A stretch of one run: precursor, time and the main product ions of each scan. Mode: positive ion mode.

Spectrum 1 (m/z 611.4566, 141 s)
m/z 295.1952 intensidad 100
m/z 551.4326 intensidad 81
m/z 576.4704 intensidad 39
m/z 594.4783 intensidad 34
m/z 558.4622 intensidad 19
m/z 313.2019 intensidad 12
m/z 355.2179 intensidad 8
m/z 279.2332 intensidad 8
m/z 491.2358 intensidad 8
m/z 278.2260 intensidad 7
m/z 491.2149 intensidad 7
m/z 611.4598 intensidad 7
m/z 277.2192 intensidad 6
m/z 540.4523 intensidad 5

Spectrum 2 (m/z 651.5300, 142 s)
m/z 651.5273 intensidad 100
m/z 184.0738 intensidad 63
m/z 59.0634 intensidad 14
m/z 185.0753 intensidad 10
m/z 593.4938 intensidad 6
m/z 634.4498 intensidad 5
m/z 457.3290 intensidad 5
m/z 395.0811 intensidad 4
m/z 457.3564 intensidad 4
m/z 591.2844 intensidad 4
m/z 607.3789 intensidad 3
m/z 593.4575 intensidad 3
m/z 125.0010 intensidad 3
m/z 591.3856 intensidad 3

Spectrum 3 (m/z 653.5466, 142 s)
m/z 653.5432 intensidad 100
m/z 59.0631 intensidad 14
m/z 552.4365 intensidad 4
m/z 459.3522 intensidad 2
m/z 295.1988 intensidad 1
m/z 459.3297 intensidad 1
m/z 593.2076 intensidad 1
m/z 296.2029 intensidad 1
m/z 635.4011 intensidad 1
m/z 551.4376 intensidad 1
m/z 593.2291 intensidad 1
m/z 314.9849 intensidad 1
m/z 217.0170 intensidad 1
m/z 396.9966 intensidad 1

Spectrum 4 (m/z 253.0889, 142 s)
m/z 195.0367 intensidad 100
m/z 116.9683 intensidad 72
m/z 59.0629 intensidad 38
m/z 253.0890 intensidad 10
m/z 134.9784 intensidad 5
m/z 88.9377 intensidad 4
m/z 114.9533 intensidad 2

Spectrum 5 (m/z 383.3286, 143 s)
m/z 383.3293 intensidad 100
m/z 301.2147 intensidad 18
m/z 135.1166 intensidad 3
m/z 157.0981 intensidad 3
m/z 81.0732 intensidad 2
m/z 147.0790 intensidad 2
m/z 117.0678 intensidad 2
m/z 341.0078 intensidad 2
m/z 107.0530 intensidad 2
m/z 173.0957 intensidad 1
m/z 322.9900 intensidad 1
m/z 295.1947 intensidad 1
m/z 159.1161 intensidad 1
m/z 233.2311 intensidad 1

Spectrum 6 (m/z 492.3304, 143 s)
m/z 363.1710 intensidad 100
m/z 475.3824 intensidad 87
m/z 475.2892 intensidad 69
m/z 419.2336 intensidad 66
m/z 475.3091 intensidad 62
m/z 307.1161 intensidad 41
m/z 251.0500 intensidad 31
m/z 457.3457 intensidad 28
m/z 457.3679 intensidad 26
m/z 439.3462 intensidad 20
m/z 251.2064 intensidad 15
m/z 490.7731 intensidad 13
m/z 439.3667 intensidad 13
m/z 195.0307 intensidad 13

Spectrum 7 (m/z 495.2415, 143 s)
m/z 238.9980 intensidad 100
m/z 217.0158 intensidad 47
m/z 495.2455 intensidad 36
m/z 301.2216 intensidad 18
m/z 459.3783 intensidad 16
m/z 447.3219 intensidad 11
m/z 374.9493 intensidad 8
m/z 301.0717 intensidad 8
m/z 215.1643 intensidad 7
m/z 375.0102 intensidad 7
m/z 460.3931 intensidad 7
m/z 197.1537 intensidad 7
m/z 179.1518 intensidad 7
m/z 279.2196 intensidad 6

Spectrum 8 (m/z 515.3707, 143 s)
m/z 515.3727 intensidad 100
m/z 247.1664 intensidad 52
m/z 265.1816 intensidad 36
m/z 273.1798 intensidad 35
m/z 411.1710 intensidad 31
m/z 217.0187 intensidad 22
m/z 498.4208 intensidad 12
m/z 452.4122 intensidad 9
m/z 291.1910 intensidad 9
m/z 473.2087 intensidad 8
m/z 462.4030 intensidad 7
m/z 455.2083 intensidad 7
m/z 345.2271 intensidad 6
m/z 321.2530 intensidad 6

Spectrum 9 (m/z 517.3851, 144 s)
m/z 517.3862 intensidad 100
m/z 461.1785 intensidad 13
m/z 239.1605 intensidad 11
m/z 237.1469 intensidad 11
m/z 219.1297 intensidad 5
m/z 301.2232 intensidad 4
m/z 405.1158 intensidad 4
m/z 217.0201 intensidad 3
m/z 321.2365 intensidad 2
m/z 458.2878 intensidad 2
m/z 405.1278 intensidad 2
m/z 515.7404 intensidad 2
m/z 500.3065 intensidad 2
m/z 499.3757 intensidad 2

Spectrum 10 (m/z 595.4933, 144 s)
m/z 577.4821 intensidad 100
m/z 401.1963 intensidad 63
m/z 559.4704 intensidad 58
m/z 595.4882 intensidad 53
m/z 560.4735 intensidad 38
m/z 405.3751 intensidad 20
m/z 535.1819 intensidad 19
m/z 435.3504 intensidad 15
m/z 279.2311 intensidad 10
m/z 391.3466 intensidad 10
m/z 578.5051 intensidad 10
m/z 475.3219 intensidad 8
m/z 523.4709 intensidad 8
m/z 477.3886 intensidad 7

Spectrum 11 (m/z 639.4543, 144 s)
m/z 639.4489 intensidad 100
m/z 524.3730 intensidad 24
m/z 433.1534 intensidad 9
m/z 524.3942 intensidad 8
m/z 622.3248 intensidad 7
m/z 331.1324 intensidad 6
m/z 579.4155 intensidad 5
m/z 535.2098 intensidad 4
m/z 583.2579 intensidad 4
m/z 184.0742 intensidad 4
m/z 445.3367 intensidad 4
m/z 506.3780 intensidad 4
m/z 217.0226 intensidad 4
m/z 622.4604 intensidad 3

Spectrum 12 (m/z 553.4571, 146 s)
m/z 553.4630 intensidad 100
m/z 59.0635 intensidad 22
m/z 195.0349 intensidad 3
m/z 497.3369 intensidad 3
m/z 359.1423 intensidad 3
m/z 536.4018 intensidad 2
m/z 536.4377 intensidad 2
m/z 535.4772 intensidad 2
m/z 518.4398 intensidad 1

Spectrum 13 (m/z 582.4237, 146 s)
m/z 524.3708 intensidad 100
m/z 184.0737 intensidad 13
m/z 582.4211 intensidad 11
m/z 506.3586 intensidad 8
m/z 104.1077 intensidad 3

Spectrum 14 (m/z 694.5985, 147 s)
m/z 579.5342 intensidad 100
m/z 694.6010 intensidad 77
m/z 634.4442 intensidad 33
m/z 100.1123 intensidad 12
m/z 184.0765 intensidad 5
m/z 524.3682 intensidad 4
m/z 636.4774 intensidad 3
m/z 636.4372 intensidad 3
m/z 636.4960 intensidad 3
m/z 217.0152 intensidad 2
m/z 279.2338 intensidad 2
m/z 407.2649 intensidad 2

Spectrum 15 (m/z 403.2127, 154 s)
m/z 403.2130 intensidad 100
m/z 343.2007 intensidad 17
m/z 321.2132 intensidad 13
m/z 345.2141 intensidad 2
m/z 361.2046 intensidad 2
m/z 125.0956 intensidad 1
m/z 385.3506 intensidad 1
m/z 195.0341 intensidad 1
m/z 209.0759 intensidad 1
m/z 339.2173 intensidad 1
m/z 59.0646 intensidad 1
m/z 321.2403 intensidad 1

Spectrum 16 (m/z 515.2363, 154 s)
m/z 515.2391 intensidad 100
m/z 232.9825 intensidad 26
m/z 250.9925 intensidad 5
m/z 148.8888 intensidad 3
m/z 265.1768 intensidad 3
m/z 146.8744 intensidad 2
m/z 273.1934 intensidad 2
m/z 321.2110 intensidad 2
m/z 462.4121 intensidad 2
m/z 455.1672 intensidad 2
m/z 434.4016 intensidad 2
m/z 217.0216 intensidad 2
m/z 195.0397 intensidad 2
m/z 480.4161 intensidad 2

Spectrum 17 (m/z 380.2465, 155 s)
m/z 321.2104 intensidad 100
m/z 380.2467 intensidad 41
m/z 339.2209 intensidad 14
m/z 193.1399 intensidad 11
m/z 321.2354 intensidad 9
m/z 322.2130 intensidad 9
m/z 251.0482 intensidad 8
m/z 219.0732 intensidad 8
m/z 363.3229 intensidad 7
m/z 339.1767 intensidad 7
m/z 222.1378 intensidad 4
m/z 339.1882 intensidad 4
m/z 149.0289 intensidad 4
m/z 150.0238 intensidad 4

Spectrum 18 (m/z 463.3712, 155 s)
m/z 403.2116 intensidad 100
m/z 463.3770 intensidad 88
m/z 427.3588 intensidad 13
m/z 421.2300 intensidad 5
m/z 430.0886 intensidad 4
m/z 195.0313 intensidad 3
m/z 355.0493 intensidad 3
m/z 165.0878 intensidad 3

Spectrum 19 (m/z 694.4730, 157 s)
m/z 579.5359 intensidad 100
m/z 634.4445 intensidad 55
m/z 100.1132 intensidad 21
m/z 217.0203 intensidad 15
m/z 411.0437 intensidad 13
m/z 500.3666 intensidad 7
m/z 412.0588 intensidad 6
m/z 633.4425 intensidad 4
m/z 677.4114 intensidad 4
m/z 184.0729 intensidad 3
m/z 261.2144 intensidad 3
m/z 297.2354 intensidad 3
m/z 83.0856 intensidad 2
m/z 685.9147 intensidad 2

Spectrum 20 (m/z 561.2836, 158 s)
m/z 561.2864 intensidad 100
m/z 59.0621 intensidad 8
m/z 543.4744 intensidad 5
m/z 479.2133 intensidad 5
m/z 479.1930 intensidad 4
m/z 501.3167 intensidad 4
m/z 503.2231 intensidad 2
m/z 501.2039 intensidad 2
m/z 501.2599 intensidad 2
m/z 321.2525 intensidad 2
m/z 441.1692 intensidad 2
m/z 559.4963 intensidad 2
m/z 501.1825 intensidad 1
m/z 272.2318 intensidad 1

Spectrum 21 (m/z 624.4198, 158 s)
m/z 59.0635 intensidad 100
m/z 504.2473 intensidad 66
m/z 607.4355 intensidad 51
m/z 571.4724 intensidad 47
m/z 607.4789 intensidad 34
m/z 562.3358 intensidad 32
m/z 589.4719 intensidad 32
m/z 524.3662 intensidad 30
m/z 607.4686 intensidad 27
m/z 564.3691 intensidad 23
m/z 525.3682 intensidad 22
m/z 184.0800 intensidad 21
m/z 520.1779 intensidad 19
m/z 207.0289 intensidad 19

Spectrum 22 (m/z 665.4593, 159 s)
m/z 665.4503 intensidad 100
m/z 581.2441 intensidad 39
m/z 471.3402 intensidad 32
m/z 637.3075 intensidad 25
m/z 525.1813 intensidad 20
m/z 638.3014 intensidad 14
m/z 100.1131 intensidad 12
m/z 469.1220 intensidad 9
m/z 184.0761 intensidad 9
m/z 605.4310 intensidad 8
m/z 447.1696 intensidad 7
m/z 471.3675 intensidad 7
m/z 217.0219 intensidad 6
m/z 629.4139 intensidad 6

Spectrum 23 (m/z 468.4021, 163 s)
m/z 433.3630 intensidad 100
m/z 405.3757 intensidad 81
m/z 415.3475 intensidad 63
m/z 415.3658 intensidad 27
m/z 451.3710 intensidad 27
m/z 415.3876 intensidad 18
m/z 405.4059 intensidad 17
m/z 451.3459 intensidad 17
m/z 283.1831 intensidad 14
m/z 397.3489 intensidad 11
m/z 133.0855 intensidad 9
m/z 433.3006 intensidad 8
m/z 177.1139 intensidad 8
m/z 387.3681 intensidad 8

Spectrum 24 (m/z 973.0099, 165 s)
m/z 637.3039 intensidad 100
m/z 638.3068 intensidad 50
m/z 654.3283 intensidad 23
m/z 581.2418 intensidad 19
m/z 655.3316 intensidad 10
m/z 582.2471 intensidad 7
m/z 525.1779 intensidad 3

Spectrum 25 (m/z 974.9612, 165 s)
m/z 637.3024 intensidad 100
m/z 659.2841 intensidad 90
m/z 974.9568 intensidad 42
m/z 581.2405 intensidad 15
m/z 654.3333 intensidad 13
m/z 638.3038 intensidad 9
m/z 639.3123 intensidad 6
m/z 640.3107 intensidad 4
m/z 966.4484 intensidad 3
m/z 657.3192 intensidad 2

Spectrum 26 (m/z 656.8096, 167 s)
m/z 639.3085 intensidad 100
m/z 583.2465 intensidad 40
m/z 637.3044 intensidad 39
m/z 640.3127 intensidad 22
m/z 581.2415 intensidad 16
m/z 582.2441 intensidad 10
m/z 527.1844 intensidad 9
m/z 584.2510 intensidad 8
m/z 656.8079 intensidad 7
m/z 638.3088 intensidad 6
m/z 654.3279 intensidad 5
m/z 526.1818 intensidad 5
m/z 525.1788 intensidad 4
m/z 337.0248 intensidad 3

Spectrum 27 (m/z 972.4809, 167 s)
m/z 637.3021 intensidad 100
m/z 654.3329 intensidad 21
m/z 972.4801 intensidad 16
m/z 581.2402 intensidad 16
m/z 525.1821 intensidad 3
m/z 638.3070 intensidad 2

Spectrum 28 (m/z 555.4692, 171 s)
m/z 555.4728 intensidad 100
m/z 59.0630 intensidad 25
m/z 372.1020 intensidad 13
m/z 356.0740 intensidad 10
m/z 371.1022 intensidad 7
m/z 355.0783 intensidad 5
m/z 267.9998 intensidad 3
m/z 266.9980 intensidad 3
m/z 538.1512 intensidad 3
m/z 224.0598 intensidad 3
m/z 281.0525 intensidad 2
m/z 282.0543 intensidad 2
m/z 223.0636 intensidad 2
m/z 537.4021 intensidad 2

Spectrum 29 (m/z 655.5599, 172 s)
m/z 638.3077 intensidad 100
m/z 655.5618 intensidad 39
m/z 582.2425 intensidad 39
m/z 526.1838 intensidad 8
m/z 59.0628 intensidad 6
m/z 581.2407 intensidad 5
m/z 525.1792 intensidad 2
m/z 337.0233 intensidad 2

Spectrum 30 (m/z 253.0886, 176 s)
m/z 195.0361 intensidad 100
m/z 116.9683 intensidad 67
m/z 59.0630 intensidad 37
m/z 253.0902 intensidad 13
m/z 134.9781 intensidad 6
m/z 152.9895 intensidad 3
m/z 88.9371 intensidad 3
m/z 114.9527 intensidad 2

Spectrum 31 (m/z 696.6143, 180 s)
m/z 696.6122 intensidad 100
m/z 636.4614 intensidad 60
m/z 581.5404 intensidad 18
m/z 100.1122 intensidad 15
m/z 309.2752 intensidad 9
m/z 635.4533 intensidad 8
m/z 59.0634 intensidad 7
m/z 636.4288 intensidad 6
m/z 281.2458 intensidad 4
m/z 679.4128 intensidad 3
m/z 679.4560 intensidad 3
m/z 637.3139 intensidad 3
m/z 356.2109 intensidad 3
m/z 355.2143 intensidad 3

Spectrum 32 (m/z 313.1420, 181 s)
m/z 149.0238 intensidad 100
m/z 91.0538 intensidad 82
m/z 205.0812 intensidad 17
m/z 118.0917 intensidad 14
m/z 205.0970 intensidad 13
m/z 119.0892 intensidad 13
m/z 278.1853 intensidad 6
m/z 121.0322 intensidad 6
m/z 59.0640 intensidad 5
m/z 65.0414 intensidad 3
m/z 217.0175 intensidad 3

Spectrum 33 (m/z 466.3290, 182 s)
m/z 466.3247 intensidad 100
m/z 294.3135 intensidad 36
m/z 431.3446 intensidad 25
m/z 403.3520 intensidad 18
m/z 312.3293 intensidad 17
m/z 449.3724 intensidad 10
m/z 448.3051 intensidad 9
m/z 403.3781 intensidad 6
m/z 294.3336 intensidad 6
m/z 413.3402 intensidad 4
m/z 392.2996 intensidad 3
m/z 448.3317 intensidad 3
m/z 279.2338 intensidad 2
m/z 385.3450 intensidad 1

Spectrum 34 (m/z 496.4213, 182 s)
m/z 496.4194 intensidad 100
m/z 283.1743 intensidad 79
m/z 479.3904 intensidad 43
m/z 184.0715 intensidad 29
m/z 461.4018 intensidad 27
m/z 443.3931 intensidad 22
m/z 478.3287 intensidad 20
m/z 89.0606 intensidad 18
m/z 177.1104 intensidad 16
m/z 133.0898 intensidad 14
m/z 479.4293 intensidad 11
m/z 355.3116 intensidad 6
m/z 239.1432 intensidad 5
m/z 195.0308 intensidad 5

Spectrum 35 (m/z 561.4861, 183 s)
m/z 561.4871 intensidad 100
m/z 543.4701 intensidad 8
m/z 526.3828 intensidad 6
m/z 525.4612 intensidad 5
m/z 195.0328 intensidad 4
m/z 543.4988 intensidad 3
m/z 525.4787 intensidad 3
m/z 543.3607 intensidad 2
m/z 501.3030 intensidad 2
m/z 417.3374 intensidad 2
m/z 544.4692 intensidad 2
m/z 195.0494 intensidad 2
m/z 508.4483 intensidad 2
m/z 235.2053 intensidad 1

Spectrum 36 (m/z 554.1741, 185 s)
m/z 371.1018 intensidad 100
m/z 355.0706 intensidad 79
m/z 223.0643 intensidad 28
m/z 281.0517 intensidad 27
m/z 267.0002 intensidad 22
m/z 554.1733 intensidad 17
m/z 207.0333 intensidad 12
m/z 297.0811 intensidad 9
m/z 537.1443 intensidad 7
m/z 519.1370 intensidad 5
m/z 341.0211 intensidad 4
m/z 445.1149 intensidad 3
m/z 503.1153 intensidad 3
m/z 73.0480 intensidad 3

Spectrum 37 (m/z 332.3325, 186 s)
m/z 332.3323 intensidad 100
m/z 315.2241 intensidad 43
m/z 119.0841 intensidad 21
m/z 149.0608 intensidad 13
m/z 91.0549 intensidad 12
m/z 315.1077 intensidad 11
m/z 315.1553 intensidad 8
m/z 279.2218 intensidad 8
m/z 274.0144 intensidad 5
m/z 223.0696 intensidad 4
m/z 138.0946 intensidad 3
m/z 240.2590 intensidad 3
m/z 212.0223 intensidad 3
m/z 207.0357 intensidad 3

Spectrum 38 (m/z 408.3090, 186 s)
m/z 250.1768 intensidad 100
m/z 408.3089 intensidad 70
m/z 221.1736 intensidad 64
m/z 266.1702 intensidad 34
m/z 362.3024 intensidad 27
m/z 406.2953 intensidad 20
m/z 81.0207 intensidad 15
m/z 195.1225 intensidad 9
m/z 164.1026 intensidad 7
m/z 206.1502 intensidad 7
m/z 222.1812 intensidad 6
m/z 150.0878 intensidad 6
m/z 94.0269 intensidad 6
m/z 220.1641 intensidad 6

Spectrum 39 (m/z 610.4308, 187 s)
m/z 610.4294 intensidad 100
m/z 417.3705 intensidad 81
m/z 151.0747 intensidad 37
m/z 557.3926 intensidad 20
m/z 482.3752 intensidad 12
m/z 593.4852 intensidad 10
m/z 575.4459 intensidad 10
m/z 557.4709 intensidad 6
m/z 575.5110 intensidad 6
m/z 441.3590 intensidad 5
m/z 575.3953 intensidad 4
m/z 175.0765 intensidad 4
m/z 575.4833 intensidad 4
m/z 416.2122 intensidad 4

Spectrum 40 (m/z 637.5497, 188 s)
m/z 637.5460 intensidad 100
m/z 581.2290 intensidad 48
m/z 525.1794 intensidad 43
m/z 581.2518 intensidad 35
m/z 59.0632 intensidad 20
m/z 355.2170 intensidad 16
m/z 195.0356 intensidad 15
m/z 393.0800 intensidad 14
m/z 100.1126 intensidad 14
m/z 581.2867 intensidad 11
m/z 525.2062 intensidad 10
m/z 469.1129 intensidad 8
m/z 619.5055 intensidad 7
m/z 575.4190 intensidad 7

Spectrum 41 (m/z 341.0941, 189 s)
m/z 341.0956 intensidad 100
m/z 59.0625 intensidad 31
m/z 247.0533 intensidad 7
m/z 180.9938 intensidad 5
m/z 171.0545 intensidad 5
m/z 296.9562 intensidad 3

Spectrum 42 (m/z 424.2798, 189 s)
m/z 424.2800 intensidad 100
m/z 239.1487 intensidad 69
m/z 407.3339 intensidad 63
m/z 237.1433 intensidad 42
m/z 389.3521 intensidad 35
m/z 149.0222 intensidad 29
m/z 133.0891 intensidad 23
m/z 323.2121 intensidad 15
m/z 407.2863 intensidad 14
m/z 208.1748 intensidad 14
m/z 364.1923 intensidad 14
m/z 422.2738 intensidad 10
m/z 407.2621 intensidad 10
m/z 89.0601 intensidad 7

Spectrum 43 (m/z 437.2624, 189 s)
m/z 256.9650 intensidad 100
m/z 316.9816 intensidad 60
m/z 274.9812 intensidad 40
m/z 402.3355 intensidad 27
m/z 437.2650 intensidad 24
m/z 149.0263 intensidad 14
m/z 314.9930 intensidad 14
m/z 59.0632 intensidad 12
m/z 420.3127 intensidad 8
m/z 332.9561 intensidad 7
m/z 100.1143 intensidad 6
m/z 59.0718 intensidad 4
m/z 420.3662 intensidad 4
m/z 101.1187 intensidad 4

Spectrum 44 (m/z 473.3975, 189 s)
m/z 473.3954 intensidad 100
m/z 88.0770 intensidad 79
m/z 195.0358 intensidad 75
m/z 279.0929 intensidad 35
m/z 420.3995 intensidad 14
m/z 116.9658 intensidad 11
m/z 279.0773 intensidad 8
m/z 134.9748 intensidad 6
m/z 237.0733 intensidad 4
m/z 237.0859 intensidad 3
m/z 195.0606 intensidad 2
m/z 59.0635 intensidad 2

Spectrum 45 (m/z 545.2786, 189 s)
m/z 435.1705 intensidad 100
m/z 229.0023 intensidad 40
m/z 183.0422 intensidad 17
m/z 379.1041 intensidad 13
m/z 545.2832 intensidad 10
m/z 240.0862 intensidad 10
m/z 183.0589 intensidad 9
m/z 321.2419 intensidad 5
m/z 144.9487 intensidad 5
m/z 165.0323 intensidad 5
m/z 152.9818 intensidad 5
m/z 365.1423 intensidad 4
m/z 272.0583 intensidad 2
m/z 435.2090 intensidad 2

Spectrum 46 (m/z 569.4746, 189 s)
m/z 534.4623 intensidad 100
m/z 552.4711 intensidad 65
m/z 516.4550 intensidad 30
m/z 516.4294 intensidad 15
m/z 400.3615 intensidad 13
m/z 279.2203 intensidad 11
m/z 273.1772 intensidad 8
m/z 81.0750 intensidad 8
m/z 498.4232 intensidad 7
m/z 279.2489 intensidad 7
m/z 488.4470 intensidad 5
m/z 108.0896 intensidad 5
m/z 280.2420 intensidad 4
m/z 193.2161 intensidad 3

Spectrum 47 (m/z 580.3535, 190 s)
m/z 195.0361 intensidad 100
m/z 580.3552 intensidad 17
m/z 116.9684 intensidad 10
m/z 562.4772 intensidad 8

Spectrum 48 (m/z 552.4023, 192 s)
m/z 552.3987 intensidad 100
m/z 184.0729 intensidad 48
m/z 534.4481 intensidad 17
m/z 455.1440 intensidad 6
m/z 534.3929 intensidad 6
m/z 124.9970 intensidad 3
m/z 100.1137 intensidad 3
m/z 355.0653 intensidad 2
m/z 455.1145 intensidad 2
m/z 469.9060 intensidad 1
m/z 416.1975 intensidad 1
m/z 328.8313 intensidad 1

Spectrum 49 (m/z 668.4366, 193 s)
m/z 668.4440 intensidad 100
m/z 310.2124 intensidad 52
m/z 474.3609 intensidad 41
m/z 309.2102 intensidad 39
m/z 195.0322 intensidad 24
m/z 217.0156 intensidad 24
m/z 473.3594 intensidad 21
m/z 59.0635 intensidad 18
m/z 323.2297 intensidad 16
m/z 608.5349 intensidad 14
m/z 608.5001 intensidad 11
m/z 633.5171 intensidad 10
m/z 324.2338 intensidad 10
m/z 502.2177 intensidad 9

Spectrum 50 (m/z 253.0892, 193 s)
m/z 195.0363 intensidad 100
m/z 116.9683 intensidad 68
m/z 59.0629 intensidad 39
m/z 253.0886 intensidad 10
m/z 134.9787 intensidad 7
m/z 88.9382 intensidad 3
m/z 114.9545 intensidad 3
m/z 152.9895 intensidad 2

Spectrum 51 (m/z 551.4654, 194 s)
m/z 533.4604 intensidad 100
m/z 515.4472 intensidad 45
m/z 533.4229 intensidad 30
m/z 491.3267 intensidad 23
m/z 533.3887 intensidad 18
m/z 471.3792 intensidad 17
m/z 370.1414 intensidad 15
m/z 195.0328 intensidad 15
m/z 59.0685 intensidad 8

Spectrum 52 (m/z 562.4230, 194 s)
m/z 562.4199 intensidad 100
m/z 217.0169 intensidad 42
m/z 218.0233 intensidad 11
m/z 104.1072 intensidad 3
m/z 368.2865 intensidad 3
m/z 367.2891 intensidad 3
m/z 443.2624 intensidad 3
m/z 544.4346 intensidad 2
m/z 184.0810 intensidad 2
m/z 502.2681 intensidad 2
m/z 368.2532 intensidad 2
m/z 368.3082 intensidad 1
m/z 86.0988 intensidad 1

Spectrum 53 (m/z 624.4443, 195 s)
m/z 431.3865 intensidad 100
m/z 624.4431 intensidad 75
m/z 165.0908 intensidad 46
m/z 607.4175 intensidad 13
m/z 429.3707 intensidad 3
m/z 607.4587 intensidad 2
m/z 564.2028 intensidad 2
m/z 141.0179 intensidad 2
m/z 589.4762 intensidad 2

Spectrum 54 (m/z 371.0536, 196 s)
m/z 371.0524 intensidad 100
m/z 195.0347 intensidad 55
m/z 116.9688 intensidad 24
m/z 329.0010 intensidad 17
m/z 268.2684 intensidad 14
m/z 59.0627 intensidad 10
m/z 268.9414 intensidad 8
m/z 310.9908 intensidad 7
m/z 330.2380 intensidad 5
m/z 268.9570 intensidad 5
m/z 354.3067 intensidad 3
m/z 329.2463 intensidad 2

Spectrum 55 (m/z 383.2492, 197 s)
m/z 323.2257 intensidad 100
m/z 341.2375 intensidad 13
m/z 324.2385 intensidad 2

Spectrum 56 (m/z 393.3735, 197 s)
m/z 376.2595 intensidad 100
m/z 352.3147 intensidad 44
m/z 217.0170 intensidad 34
m/z 149.0230 intensidad 32
m/z 302.1870 intensidad 24
m/z 195.0413 intensidad 13
m/z 275.2578 intensidad 5
m/z 358.2854 intensidad 4
m/z 306.9332 intensidad 4
m/z 125.0730 intensidad 3
m/z 351.3077 intensidad 2

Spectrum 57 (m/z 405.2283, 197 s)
m/z 405.2291 intensidad 100
m/z 323.2262 intensidad 27
m/z 195.0327 intensidad 14
m/z 345.2172 intensidad 12
m/z 370.2909 intensidad 5
m/z 59.0628 intensidad 4
m/z 209.1604 intensidad 3
m/z 181.1524 intensidad 3
m/z 67.0603 intensidad 3
m/z 116.9658 intensidad 3
m/z 95.0891 intensidad 2
m/z 134.9847 intensidad 1

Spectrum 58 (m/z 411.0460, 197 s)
m/z 217.0181 intensidad 100
m/z 411.0453 intensidad 22
m/z 351.3065 intensidad 11
m/z 329.2453 intensidad 2

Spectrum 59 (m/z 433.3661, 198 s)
m/z 433.3611 intensidad 100
m/z 415.3538 intensidad 19
m/z 195.0340 intensidad 17
m/z 373.2914 intensidad 14
m/z 299.2465 intensidad 7
m/z 321.0406 intensidad 6
m/z 239.0009 intensidad 5
m/z 152.9836 intensidad 4
m/z 397.3345 intensidad 3
m/z 59.0633 intensidad 3
m/z 415.3354 intensidad 3
m/z 367.2904 intensidad 2

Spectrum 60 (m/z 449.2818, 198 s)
m/z 367.2800 intensidad 100
m/z 243.0178 intensidad 37
m/z 389.2560 intensidad 23
m/z 449.2875 intensidad 18
m/z 147.0205 intensidad 11
m/z 117.0112 intensidad 10
m/z 389.2917 intensidad 7
m/z 213.0070 intensidad 6
m/z 104.9909 intensidad 5
m/z 356.0761 intensidad 5
m/z 353.1812 intensidad 5
m/z 323.1731 intensidad 5
m/z 407.2610 intensidad 5
m/z 315.2275 intensidad 4

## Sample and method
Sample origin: Homo sapiens
Study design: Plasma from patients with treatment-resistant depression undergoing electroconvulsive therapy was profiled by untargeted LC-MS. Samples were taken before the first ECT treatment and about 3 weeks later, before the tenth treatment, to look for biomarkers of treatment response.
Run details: clinical group: treatment-resistant depression; time: baseline before first ECT; method: QTOF positive mode; material: blood plasma; treatment: electroconvulsive therapy
Title: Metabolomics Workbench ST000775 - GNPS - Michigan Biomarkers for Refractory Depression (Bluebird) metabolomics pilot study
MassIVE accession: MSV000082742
